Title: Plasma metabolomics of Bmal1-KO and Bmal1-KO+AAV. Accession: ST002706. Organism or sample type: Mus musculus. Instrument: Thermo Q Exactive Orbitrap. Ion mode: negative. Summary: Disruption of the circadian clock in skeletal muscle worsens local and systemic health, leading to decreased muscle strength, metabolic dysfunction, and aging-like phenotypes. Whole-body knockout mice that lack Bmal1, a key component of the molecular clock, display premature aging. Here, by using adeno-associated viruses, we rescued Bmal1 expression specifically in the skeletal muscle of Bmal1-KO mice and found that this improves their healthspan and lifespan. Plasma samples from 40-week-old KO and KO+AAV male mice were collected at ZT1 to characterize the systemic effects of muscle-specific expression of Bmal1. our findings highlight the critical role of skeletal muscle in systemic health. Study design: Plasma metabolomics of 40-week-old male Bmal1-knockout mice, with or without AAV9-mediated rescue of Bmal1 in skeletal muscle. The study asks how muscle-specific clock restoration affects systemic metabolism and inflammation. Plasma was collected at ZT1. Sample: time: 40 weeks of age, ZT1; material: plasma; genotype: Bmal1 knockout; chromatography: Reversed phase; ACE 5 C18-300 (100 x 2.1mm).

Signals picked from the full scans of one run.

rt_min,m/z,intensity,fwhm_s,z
0.05,99.925,5.7e5,1,1
0.05,132.923,2.8e5,1,-
0.05,129.936,8.5e5,1,-
0.05,340.000,5.2e5,1,1
0.05,145.923,2.3e5,1,-
0.05,113.926,1.4e5,1,-
0.05,101.941,9.4e4,1,-
0.05,157.931,9.4e4,2,-
0.06,203.936,4.1e5,1,-
0.06,854.590,3.7e5,1,1
0.06,337.311,2.9e5,1,-
0.06,129.976,2.4e5,1,-
0.06,824.544,2.4e5,1,1
0.06,852.574,2.1e5,1,1
0.06,178.815,1.9e5,1,-
0.06,173.118,1.5e5,1,-
0.06,184.916,1.4e5,1,-
0.06,159.947,1.3e5,1,-
0.06,269.130,1.2e5,1,-
0.06,175.929,1.2e5,1,-
0.06,157.087,1.1e5,3,-
0.06,600.126,1.1e5,1,-
0.06,143.071,1.0e5,5,-
0.06,180.813,9.8e4,1,-
0.06,136.863,4.8e5,1,-
0.06,126.881,1.4e5,3,-
0.06,248.960,1.1e5,1,-
0.07,213.055,4.6e5,1,-
0.07,305.081,4.2e5,1,-
0.07,180.973,3.9e5,33,-
0.07,137.024,2.9e5,1,-
0.07,98.906,1.5e5,1,-
0.07,100.904,1.1e5,1,-
0.07,144.943,7.8e5,1,1
0.07,240.910,7.3e5,2,-
0.07,231.931,7.2e5,2,1
0.07,188.933,7.1e5,2,-
0.07,258.915,5.8e5,2,1
0.07,262.858,5.7e5,1,1
0.07,408.788,3.6e5,1,1
0.07,187.942,3.5e5,1,-
0.07,207.931,3.5e5,3,-
0.07,306.868,3.3e5,1,1
0.07,189.931,3.1e5,2,-
0.07,291.083,3.0e5,3,-
0.07,321.871,2.9e5,1,-
0.07,145.941,2.8e5,2,-
0.07,207.918,2.7e5,2,-
0.07,280.868,2.6e5,1,-
0.07,340.835,2.2e5,1,-
0.07,334.863,1.9e5,1,-
0.07,152.978,1.8e5,2,-
0.07,147.939,1.8e5,1,-
0.07,335.861,1.7e5,1,-
0.07,163.928,1.7e5,2,-
0.07,476.776,1.7e5,1,-
0.07,554.717,1.7e5,1,-
0.07,307.853,1.5e5,1,-
0.07,320.886,1.5e5,2,-
0.07,264.873,1.5e5,1,-
0.07,100.004,1.5e5,32,-
0.07,376.851,1.4e5,1,-
0.07,179.936,1.4e5,2,-
0.07,326.829,1.3e5,1,-
0.07,316.869,1.3e5,1,1
0.07,298.834,1.3e5,1,-
0.07,386.840,1.3e5,1,1
0.07,212.916,1.3e5,2,-
0.07,362.875,1.2e5,3,1
0.07,424.782,1.1e5,1,-
0.07,194.905,1.1e5,2,-
0.07,88.003,1.1e5,1,-
0.07,482.788,1.1e5,1,-
0.07,103.920,1.0e5,2,-
0.07,72.992,1.0e5,8,-
0.07,100.953,1.0e5,2,-
0.07,347.002,9.7e4,2,-
0.08,180.899,6.3e5,2,1
0.08,136.910,5.0e5,2,-
0.08,129.056,1.6e5,27,-
0.08,148.918,1.6e5,2,-
0.08,188.913,1.4e5,1,-
0.08,194.924,1.1e5,3,-
0.08,232.902,1.1e5,1,-
0.08,472.833,9.7e4,2,1
0.08,138.907,1.8e5,2,-
0.08,170.871,1.8e5,3,-
0.08,326.903,1.5e5,3,1
0.09,172.868,1.1e5,2,-
0.09,121.029,7.4e5,10,1
0.09,101.024,2.8e5,20,-
0.09,115.040,2.4e5,14,1
0.09,186.934,1.3e5,2,-
0.11,161.045,5.9e5,26,1
0.15,207.050,2.8e5,31,-
0.15,200.965,1.5e5,31,-
0.16,102.956,3.5e5,2,-
0.16,92.927,1.4e5,1,-
0.16,104.953,1.2e5,2,-
0.16,162.839,1.0e5,1,-
0.16,160.842,9.9e4,1,-
0.25,96.960,1.0e5,22,-
0.31,87.008,2.8e5,36,-
0.31,103.040,1.2e5,37,-
0.33,75.008,1.5e5,36,-
0.42,248.960,1.3e5,30,-
0.56,198.936,1.4e5,35,-
0.56,96.960,1.0e5,5,-
0.57,157.011,2.2e5,29,-
0.57,96.969,1.3e5,34,-
0.60,162.839,2.0e5,1,-
0.60,160.842,1.9e5,2,-
0.60,170.871,1.7e5,2,-
0.60,126.881,1.3e5,2,-
0.60,172.867,1.1e5,2,-
0.62,203.004,1.1e5,4,-
0.62,148.949,8.4e5,3,1
0.62,160.842,7.2e5,1,-
0.62,162.839,6.8e5,1,-
0.62,164.927,5.6e5,3,-
0.62,262.928,3.7e5,2,1
0.62,278.907,2.8e5,2,1
0.62,164.836,2.2e5,1,-
0.62,205.839,1.8e5,1,-
0.62,166.924,1.7e5,3,-
0.62,207.836,1.7e5,1,-
0.62,215.868,1.2e5,2,-
0.63,102.956,1.2e5,1,-
0.63,218.945,9.8e4,3,-
0.63,156.963,2.7e5,3,-
0.63,306.925,1.4e5,3,1
0.63,218.982,1.2e5,4,-
0.63,418.893,7.8e5,2,1
0.63,386.938,5.1e5,2,-
0.63,387.940,2.4e5,2,-
0.63,322.940,2.1e5,3,-
0.63,532.873,1.8e5,2,1
0.63,434.870,1.8e5,3,1
0.63,200.952,1.6e5,3,1
0.63,516.895,1.5e5,2,-
0.63,290.947,1.2e5,4,-
0.63,518.894,9.5e4,2,1
0.64,178.948,3.2e5,3,-
0.64,388.936,2.5e5,2,1
0.64,245.964,1.5e5,3,-
0.64,292.928,1.1e5,3,1
0.64,86.993,1.0e5,3,1
0.64,548.851,9.4e4,2,1
0.64,244.963,4.7e5,3,-
0.64,486.881,3.0e5,3,1
0.64,246.960,1.6e5,3,-
0.65,340.945,5.1e5,3,1
0.65,178.977,4.6e5,1,-
0.65,470.903,3.8e5,3,1
0.65,372.900,3.6e5,3,-
0.65,206.972,1.4e5,1,-
0.65,424.910,7.9e5,1,1
0.65,408.933,6.2e5,1,1
0.65,440.887,3.6e5,1,-
0.65,538.890,1.8e5,1,1
0.65,554.868,1.6e5,1,1
0.65,622.854,1.1e5,1,-
0.65,492.897,4.4e5,1,1
0.65,560.884,3.2e5,1,1
0.65,476.920,2.6e5,1,1
0.65,628.871,2.5e5,1,1
0.65,508.874,2.4e5,1,-
0.65,576.860,2.3e5,1,-
0.65,544.906,1.9e5,1,1
0.65,644.847,1.9e5,1,-
0.65,612.894,1.5e5,1,-
0.65,216.938,1.3e5,2,-
0.66,498.915,6.6e5,1,1
0.66,566.902,4.9e5,1,1
0.66,102.956,3.3e5,1,-
0.66,157.011,2.1e5,3,-
0.66,238.931,2.1e5,1,-
0.66,696.858,1.6e5,1,-
0.66,306.920,1.3e5,1,-
0.66,712.834,1.3e5,1,-
0.66,104.953,1.1e5,1,-
0.66,582.877,7.8e5,1,1
0.66,650.865,5.8e5,1,1
0.66,598.852,4.9e5,2,1
0.66,530.865,4.6e5,2,1
0.66,666.840,3.9e5,2,1
0.66,462.878,3.9e5,2,1
0.66,718.852,3.7e5,1,1
0.66,110.970,3.6e5,2,-
0.66,634.889,3.2e5,1,1
0.66,734.826,3.1e5,1,1
0.66,802.815,2.5e5,1,1
0.66,786.840,2.3e5,1,-
0.66,870.802,1.7e5,1,-
0.66,326.903,1.7e5,3,-
0.66,702.876,1.6e5,1,-
0.66,312.942,1.6e5,1,-
0.66,854.827,1.1e5,1,-
0.66,922.814,1.0e5,1,-
0.66,656.884,7.5e5,2,1
0.66,394.890,4.3e5,3,1
0.66,724.871,3.9e5,2,1
0.66,682.814,1.6e5,2,-
0.66,750.801,1.3e5,2,1
0.66,818.787,1.3e5,2,-
0.66,805.821,1.1e5,1,-
0.66,938.790,1.1e5,1,-
0.67,792.859,2.0e5,2,-
0.67,886.775,1.0e5,2,1
0.67,808.833,5.9e5,2,1
0.67,876.822,2.7e5,2,1
0.67,614.826,1.8e5,2,-
0.67,944.807,1.7e5,2,-
0.67,454.926,1.3e5,3,-
0.67,156.975,5.6e5,3,-
0.67,546.840,1.2e5,2,-
0.68,960.783,2.5e5,2,1
0.68,748.833,1.3e5,2,-
0.68,722.830,9.7e4,2,-
0.68,314.932,3.7e5,2,-
0.68,246.945,2.8e5,2,-
0.68,782.827,2.3e5,2,-
0.68,816.821,1.8e5,2,1
0.68,934.776,1.5e5,2,-
0.68,858.801,1.4e5,2,1
0.68,893.797,1.4e5,2,1
0.68,968.766,1.0e5,2,1
0.68,453.925,3.3e5,3,-
0.68,798.800,2.7e5,2,-
0.68,900.783,2.0e5,2,-
0.68,806.794,1.8e5,1,-
0.68,874.781,1.8e5,1,1
0.68,791.814,1.2e5,1,-
0.68,850.814,1.1e5,2,-
0.68,909.267,1.0e5,1,2
0.68,215.009,9.7e4,7,-
0.69,720.780,6.5e5,2,1
0.69,788.766,6.4e5,2,-
0.69,652.793,5.6e5,2,1
0.69,584.807,4.3e5,2,-
0.69,976.755,3.1e5,2,1
0.69,866.787,2.5e5,2,1
0.69,764.806,2.1e5,1,1
0.69,330.906,2.0e5,2,-
0.69,262.918,1.9e5,2,-
0.69,790.761,1.5e5,1,-
0.69,891.747,1.1e5,1,-
0.69,815.774,1.1e5,1,-
0.69,950.750,1.1e5,2,1
0.69,984.740,1.1e5,1,1
0.69,432.856,7.3e5,1,-
0.69,908.768,5.7e5,2,1
0.69,892.795,5.5e5,2,-
0.69,856.753,5.4e5,2,1
0.69,364.869,4.7e5,1,-
0.69,924.741,4.0e5,2,1
0.69,804.741,2.6e5,2,-
0.69,832.795,2.3e5,1,1
0.69,872.727,2.3e5,2,-
0.69,940.714,1.8e5,1,-
0.69,882.761,1.8e5,2,1
0.69,992.730,1.7e5,2,-
0.69,270.890,1.6e5,1,-
0.69,212.920,1.4e5,2,-
0.69,714.839,1.2e5,2,-
0.69,96.960,7.2e5,1,-
0.69,186.929,2.8e5,1,-
0.69,164.947,2.7e5,1,-
0.70,594.841,7.7e5,1,-
0.70,678.803,6.1e5,1,-
0.70,746.790,4.8e5,1,-
0.70,510.880,4.7e5,1,-
0.70,662.829,4.4e5,1,-
0.70,762.765,4.1e5,1,-
0.70,164.957,3.6e5,1,-
0.70,730.816,3.2e5,1,1
0.70,814.776,2.9e5,1,-
0.70,736.756,2.8e5,1,-
0.70,778.740,2.3e5,1,-
0.70,710.755,2.3e5,1,-
0.70,898.741,1.9e5,1,-
0.70,646.854,1.3e5,1,-
0.70,888.704,1.2e5,1,-
0.70,392.877,7.2e5,1,-
0.70,516.822,6.0e5,1,-
0.70,376.903,5.7e5,1,-
0.70,460.865,5.3e5,1,-
0.70,340.864,5.1e5,1,-
0.70,558.803,5.1e5,1,-
0.70,476.838,4.6e5,1,-
0.70,408.850,4.6e5,1,-
0.70,96.969,4.6e5,1,-
0.70,490.816,4.2e5,1,-
0.70,518.822,3.8e5,1,-
0.70,668.771,3.5e5,1,-
0.70,602.784,3.5e5,1,-
0.70,574.782,3.1e5,1,-
0.70,586.807,2.9e5,1,-
0.70,444.891,2.8e5,1,-
0.70,492.816,2.7e5,1,-
0.70,670.771,2.7e5,1,-
0.70,576.779,2.5e5,1,-
0.70,644.765,2.4e5,1,-
0.70,658.745,2.1e5,1,-
0.70,221.999,2.0e5,2,-
0.70,752.736,1.7e5,1,-
0.70,146.946,1.2e5,1,-
0.70,284.924,1.1e5,1,-
0.70,190.035,1.0e5,1,-
0.70,186.918,7.3e5,1,-
0.70,382.848,7.1e5,1,-
0.70,448.838,7.0e5,1,-
0.70,270.879,5.9e5,1,-
0.70,464.812,5.9e5,1,-
0.70,396.824,5.5e5,1,-
0.70,366.874,5.3e5,1,-
0.70,438.809,5.0e5,1,-
0.70,450.836,5.0e5,1,-
0.70,466.809,4.8e5,1,-
0.70,398.822,4.7e5,1,-
0.70,508.793,4.5e5,1,-
0.70,524.767,4.3e5,1,-
0.70,522.770,3.7e5,1,-
0.70,506.796,3.4e5,1,-
0.70,592.755,3.1e5,1,-
0.70,188.915,3.0e5,1,-
0.70,482.786,2.8e5,1,-
0.70,272.876,2.8e5,1,-
0.70,480.787,2.8e5,1,-
0.70,650.714,2.7e5,1,-
0.70,424.830,2.7e5,1,-
0.70,590.758,2.5e5,1,-
0.70,564.753,2.2e5,1,-
0.70,164.927,1.4e5,1,-
0.71,370.822,7.6e5,1,-
0.71,372.819,7.5e5,1,-
0.71,330.835,7.0e5,1,-
0.71,430.778,5.3e5,1,-
0.71,388.793,5.2e5,1,-
0.71,456.781,5.2e5,1,-
0.71,356.845,5.1e5,1,-
0.71,440.807,5.1e5,1,-
0.71,354.848,5.0e5,1,-
0.71,514.739,4.3e5,1,-
0.71,232.896,4.2e5,1,-
0.71,386.796,4.1e5,1,-
0.71,454.783,4.0e5,1,-
0.71,498.764,3.6e5,1,-
0.71,530.714,3.5e5,1,-
0.71,572.697,3.3e5,1,-
0.71,374.816,2.8e5,1,-
0.71,472.756,2.7e5,1,-
0.71,632.653,2.6e5,1,-
0.71,496.768,2.6e5,1,-
0.71,512.741,2.6e5,1,-
0.71,414.800,2.6e5,1,-
0.71,516.736,2.5e5,1,-
0.71,646.630,2.5e5,1,-
0.71,640.684,2.4e5,1,-
0.71,598.701,2.4e5,1,-
0.71,470.759,2.3e5,1,-
0.71,656.659,2.3e5,1,-
0.71,458.778,2.2e5,1,-
0.71,556.722,2.2e5,1,-
0.71,590.669,2.2e5,1,-
0.71,574.694,2.2e5,1,-
0.71,614.678,2.0e5,1,-
0.71,532.712,1.6e5,1,-
0.71,406.767,1.6e5,1,-
0.71,570.700,1.5e5,1,-
0.71,554.724,1.5e5,1,-
0.71,362.790,8.0e5,2,-
0.71,260.850,5.7e5,3,-
0.71,322.803,5.4e5,3,-
0.71,262.847,5.1e5,3,-
0.71,446.752,4.6e5,1,-
0.71,504.710,4.2e5,1,-
0.71,346.816,3.8e5,2,-
0.71,462.727,3.6e5,1,-
0.71,520.684,3.6e5,1,-
0.71,444.755,3.5e5,1,-
0.71,488.736,3.5e5,1,-
0.71,428.780,3.3e5,1,-
0.71,506.707,3.1e5,1,-
0.71,502.713,3.0e5,1,-
0.71,344.819,3.0e5,1,-
0.71,448.749,3.0e5,1,-
0.71,418.752,2.9e5,2,-
0.71,620.625,2.8e5,1,-
0.71,622.623,2.7e5,1,-
0.71,588.671,2.7e5,1,-
0.71,578.643,2.7e5,1,-
0.71,464.724,2.6e5,1,-
0.71,522.682,2.6e5,1,-
0.71,564.666,2.5e5,1,-
0.71,536.660,2.4e5,3,-
0.71,432.774,2.4e5,1,-
0.71,404.769,2.4e5,2,-
0.71,460.730,2.3e5,1,-
0.71,580.640,2.2e5,2,-
